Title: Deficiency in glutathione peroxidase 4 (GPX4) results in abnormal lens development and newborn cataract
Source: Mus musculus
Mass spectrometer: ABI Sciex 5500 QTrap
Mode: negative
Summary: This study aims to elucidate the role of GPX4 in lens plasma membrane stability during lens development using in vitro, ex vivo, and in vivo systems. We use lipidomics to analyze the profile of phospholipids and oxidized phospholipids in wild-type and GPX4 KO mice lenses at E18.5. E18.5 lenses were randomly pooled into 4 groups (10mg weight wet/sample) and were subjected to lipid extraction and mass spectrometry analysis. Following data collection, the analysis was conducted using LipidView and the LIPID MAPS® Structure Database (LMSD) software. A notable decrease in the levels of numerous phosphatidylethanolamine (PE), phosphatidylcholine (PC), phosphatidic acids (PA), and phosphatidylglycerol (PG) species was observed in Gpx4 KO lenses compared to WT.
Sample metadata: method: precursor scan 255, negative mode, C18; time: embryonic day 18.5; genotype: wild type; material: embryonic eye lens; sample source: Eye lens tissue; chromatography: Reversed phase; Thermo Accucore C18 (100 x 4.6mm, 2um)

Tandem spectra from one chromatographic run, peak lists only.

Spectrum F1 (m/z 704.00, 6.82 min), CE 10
303.20   74, 304.27   27, 316.94   57, 344.00   40, 347.03   25, 386.91   29,
406.95   38, 433.98   32, 439.98   44, 460.01   29, 475.90   36, 503.93   29,
519.88   30, 543.93   26, 563.88   45, 583.95   26, 603.85   26, 623.94   51,
643.88   38, 683.86   35, 703.88   100, 704.19   88

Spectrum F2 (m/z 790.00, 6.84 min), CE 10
299.18   46, 303.29   65, 304.27   24, 314.06   29, 407.97   29, 420.19   38,
437.14   31, 438.15   62, 473.02   26, 486.11   43, 525.94   39, 545.93   30,
563.95   39, 586.09   23, 607.97   27, 625.90   26, 645.83   23, 702.43   33,
709.90   47, 729.89   31, 789.88   76, 790.29   100

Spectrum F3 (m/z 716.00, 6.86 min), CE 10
147.10   30, 358.95   31, 359.99   55, 379.05   28, 385.88   34, 412.96   28,
418.07   31, 421.97   46, 441.96   61, 471.88   44, 482.88   28, 511.95   30,
531.94   34, 555.95   34, 565.85   30, 572.05   42, 595.93   39, 615.86   41,
655.90   65, 695.85   79, 715.95   100, 716.35   97

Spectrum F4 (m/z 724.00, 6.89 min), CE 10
303.31   81, 304.21   36, 305.34   27, 365.90   31, 367.07   25, 381.09   20,
384.10   22, 386.01   30, 386.93   29, 420.17   27, 431.02   23, 455.89   25,
478.01   34, 479.94   20, 499.88   29, 535.89   22, 551.44   38, 559.95   29,
663.95   24, 703.84   33, 723.89   100, 724.36   54

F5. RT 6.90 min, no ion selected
313.46   51, 327.00   24, 342.25   42, 358.96   22, 374.27   17, 387.40   38,
400.71   100, 404.90   19, 413.90   24, 427.83   14, 440.91   25, 445.15   26,
457.10   22, 468.00   11, 483.82   25, 499.50   14, 511.00   29, 532.31   19,
540.85   21, 601.24   44, 660.75   11, 747.00   14

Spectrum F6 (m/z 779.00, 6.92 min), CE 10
303.18   62, 340.93   33, 371.04   33, 410.86   36, 472.93   33, 494.90   41,
505.09   31, 514.89   45, 534.90   34, 548.90   30, 554.88   36, 564.87   52,
574.87   42, 592.91   33, 618.99   33, 630.92   46, 658.97   50, 678.84   56,
718.89   37, 719.41   33, 758.91   100, 778.89   78

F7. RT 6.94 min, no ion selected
313.20   54, 321.00   56, 327.13   100, 340.58   85, 358.11   60, 367.33   13,
372.85   19, 399.17   37, 414.00   52, 456.75   15, 460.86   21, 471.00   23,
486.00   46, 500.00   19, 515.20   27, 546.18   19, 559.47   42, 597.27   50,
610.25   15, 615.42   17, 667.57   37, 804.50   35

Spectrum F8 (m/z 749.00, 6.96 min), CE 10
303.21   100, 305.00   93, 312.93   53, 363.12   49, 404.89   61, 411.03   46,
412.94   53, 464.95   87, 465.27   43, 520.94   54, 542.91   69, 544.94   57,
604.87   53, 622.90   49, 624.87   71, 628.85   57, 648.90   64, 668.94   46,
688.92   67, 708.85   57, 728.90   63, 748.90   100

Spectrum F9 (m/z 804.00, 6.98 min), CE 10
255.26   8, 303.22   21, 368.05   100, 372.10   8, 449.85   8, 468.01   18,
478.00   9, 484.00   8, 502.93   8, 515.94   8, 535.85   11, 559.99   8,
570.09   8, 579.89   13, 599.95   8, 637.97   8, 703.90   25, 743.96   18,
744.44   13, 763.84   8, 803.86   27, 804.29   23

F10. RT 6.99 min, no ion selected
313.67   20, 326.72   100, 358.85   17, 369.50   15, 372.91   29, 387.00   31,
399.00   15, 406.00   11, 409.50   6, 418.80   39, 435.50   7, 452.75   10,
457.07   21, 484.17   57, 498.00   11, 500.00   8, 511.29   8, 558.77   21,
587.00   12, 652.57   9, 701.62   14, 778.74   26

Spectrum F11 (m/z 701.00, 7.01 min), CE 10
303.26   54, 319.00   38, 337.01   38, 445.16   38, 456.89   30, 462.93   33,
476.95   31, 496.90   61, 516.91   39, 518.90   55, 537.05   37, 556.93   44,
560.90   35, 572.90   57, 580.90   41, 600.91   36, 640.89   60, 655.29   71,
660.88   32, 680.86   35, 700.90   100, 701.24   32

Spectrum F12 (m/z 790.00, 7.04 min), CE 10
283.26   25, 303.23   100, 304.24   27, 355.98   22, 417.90   23, 419.21   38,
437.19   24, 438.22   28, 439.23   29, 484.01   27, 485.94   24, 547.90   23,
565.92   43, 670.30   32, 689.88   46, 709.97   26, 749.90   32, 762.30   29,
769.83   36, 772.15   23, 789.91   50, 790.19   79

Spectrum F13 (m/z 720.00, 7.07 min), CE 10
172.13   25, 266.21   33, 284.23   19, 303.21   100, 304.21   17, 321.02   17,
382.92   18, 402.93   17, 414.12   17, 422.94   18, 491.84   19, 496.00   16,
515.96   16, 599.88   24, 615.93   19, 619.88   21, 639.86   22, 659.88   16,
679.93   24, 699.91   25, 719.92   83, 720.24   23

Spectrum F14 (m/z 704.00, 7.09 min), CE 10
303.24   100, 345.99   17, 356.06   21, 386.92   24, 406.89   20, 410.94   24,
411.96   16, 415.95   23, 420.00   20, 439.86   18, 459.94   32, 471.98   19,
479.91   42, 503.97   25, 520.14   19, 539.97   20, 577.88   17, 583.86   25,
623.95   31, 683.83   35, 703.90   82, 704.19   49

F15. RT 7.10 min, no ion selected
301.37   21, 324.00   15, 326.94   100, 341.28   81, 354.00   12, 358.14   84,
373.76   47, 400.00   12, 413.77   27, 424.90   20, 431.12   20, 442.60   19,
453.50   15, 470.76   20, 485.32   32, 500.13   16, 511.71   42, 535.20   44,
609.00   15, 632.88   58, 669.00   32, 696.43   31

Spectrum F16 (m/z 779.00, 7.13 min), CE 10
301.14   27, 347.11   33, 369.05   44, 385.06   27, 401.00   37, 404.94   38,
494.95   53, 499.01   27, 525.24   40, 534.85   30, 548.88   24, 554.88   32,
558.96   34, 571.02   26, 572.92   26, 574.86   58, 594.89   32, 692.91   23,
698.93   23, 738.85   29, 758.88   35, 778.86   100

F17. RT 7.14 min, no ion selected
320.00   17, 327.05   33, 338.13   100, 342.36   15, 346.71   13, 351.12   30,
358.61   63, 364.00   17, 369.00   33, 386.60   39, 401.90   39, 418.64   43,
426.75   24, 435.00   52, 447.50   39, 486.00   39, 500.75   26, 515.80   22,
538.89   39, 668.24   15, 726.60   26, 778.71   80

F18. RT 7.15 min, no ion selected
301.00   24, 327.06   39, 339.35   31, 342.17   7, 347.36   6, 355.00   14,
359.18   100, 368.71   14, 373.12   12, 380.38   18, 394.00   5, 398.87   14,
427.36   17, 444.71   15, 463.00   32, 471.18   12, 485.50   12, 490.60   14,
539.71   32, 581.36   6, 598.00   11, 688.80   12

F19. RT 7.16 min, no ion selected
301.50   20, 322.65   85, 327.91   41, 335.20   20, 339.24   17, 343.00   44,
373.00   29, 385.50   39, 394.00   27, 406.00   29, 418.11   63, 423.38   24,
428.75   20, 436.10   100, 484.88   51, 515.60   15, 581.43   24, 587.81   29,
719.31   34, 746.82   24, 778.92   71, 788.00   51

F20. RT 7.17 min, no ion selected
301.86   24, 314.89   100, 322.18   48, 327.04   41, 358.75   70, 373.31   33,
380.90   35, 400.00   48, 429.75   17, 435.29   13, 456.00   35, 471.89   28,
499.80   9, 531.27   39, 539.71   13, 559.00   30, 571.40   15, 586.24   15,
614.56   13, 779.17   57, 877.40   13, 931.00   52

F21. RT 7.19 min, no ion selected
301.88   100, 313.92   50, 323.25   17, 327.06   24, 343.00   52, 351.58   67,
359.19   63, 400.88   26, 405.00   52, 419.17   20, 423.07   35, 435.25   17,
470.57   48, 486.11   30, 492.50   24, 502.27   41, 513.00   35, 541.42   100,
551.00   20, 560.18   22, 607.38   72, 778.24   37

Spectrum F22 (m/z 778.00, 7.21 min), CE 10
255.20   21, 283.25   18, 319.00   17, 404.08   15, 412.93   16, 452.16   15,
500.94   15, 513.95   19, 526.01   37, 531.91   23, 533.93   19, 571.92   28,
573.91   20, 591.94   18, 605.25   18, 609.87   15, 617.89   15, 717.86   26,
718.47   16, 737.85   29, 777.89   100, 778.30   28

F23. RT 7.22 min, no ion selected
301.00   24, 314.90   24, 338.67   39, 343.57   30, 399.24   32, 404.92   14,
417.14   18, 435.12   29, 470.55   23, 506.00   27, 511.94   52, 539.82   14,
554.25   23, 581.71   77, 595.50   18, 605.00   100, 629.50   36, 682.00   50,
719.25   23, 779.00   65, 805.22   47, 831.64   26

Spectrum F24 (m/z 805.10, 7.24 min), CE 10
281.21   25, 303.35   31, 364.98   46, 391.11   29, 415.05   25, 426.89   27,
458.93   26, 462.91   26, 474.90   37, 480.90   27, 534.87   26, 536.91   26,
576.95   26, 581.01   56, 589.00   37, 620.96   44, 664.93   30, 680.90   52,
684.96   27, 724.82   33, 804.87   100, 805.41   70

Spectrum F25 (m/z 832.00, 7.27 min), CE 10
304.15   23, 319.02   23, 356.15   58, 361.15   23, 362.16   26, 363.05   23,
364.12   22, 424.85   19, 439.90   28, 441.15   22, 441.94   23, 468.77   31,
490.98   21, 494.04   21, 567.96   23, 625.95   37, 633.85   19, 649.88   35,
651.90   27, 771.64   26, 831.85   79, 832.29   100

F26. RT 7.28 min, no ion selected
301.64   100, 324.70   64, 351.00   32, 359.20   17, 364.60   47, 377.40   81,
388.00   17, 392.90   49, 398.50   57, 427.09   17, 440.31   49, 470.80   34,
483.82   51, 489.78   19, 529.00   26, 541.60   13, 561.79   38, 591.00   51,
605.29   13, 743.86   38, 777.64   74, 805.00   17

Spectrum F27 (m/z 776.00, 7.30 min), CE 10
300.00   34, 312.26   43, 460.14   86, 501.95   60, 509.92   46, 538.70   51,
539.90   34, 541.89   100, 547.84   26, 553.78   40, 570.00   43, 571.95   66,
573.89   37, 576.00   26, 587.88   34, 591.90   83, 632.01   34, 675.88   34,
735.86   40, 755.79   71, 757.95   86, 775.83   54

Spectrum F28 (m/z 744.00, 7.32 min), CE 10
299.03   21, 309.10   18, 318.98   19, 328.00   20, 396.05   18, 404.92   20,
425.25   20, 451.89   18, 470.97   25, 479.94   42, 499.86   28, 506.14   28,
539.89   48, 559.95   41, 579.93   26, 599.92   25, 603.90   28, 623.91   25,
643.92   27, 683.88   32, 723.90   20, 743.90   100

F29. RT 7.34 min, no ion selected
301.16   69, 314.53   69, 322.64   16, 328.00   38, 339.40   22, 354.60   38,
359.40   94, 373.29   9, 378.38   47, 384.45   88, 399.50   91, 409.25   25,
421.18   44, 480.50   6, 487.50   12, 498.00   25, 513.18   81, 601.00   25,
613.29   75, 638.25   25, 683.00   12, 778.57   100

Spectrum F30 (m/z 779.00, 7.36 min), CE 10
321.09   37, 337.06   51, 348.96   34, 374.89   43, 380.99   35, 392.96   43,
406.96   48, 440.91   60, 446.91   51, 452.94   51, 476.94   58, 494.91   40,
498.91   55, 513.03   38, 514.88   38, 534.92   38, 550.92   38, 594.99   100,
658.97   66, 738.82   37, 758.82   78, 778.88   94
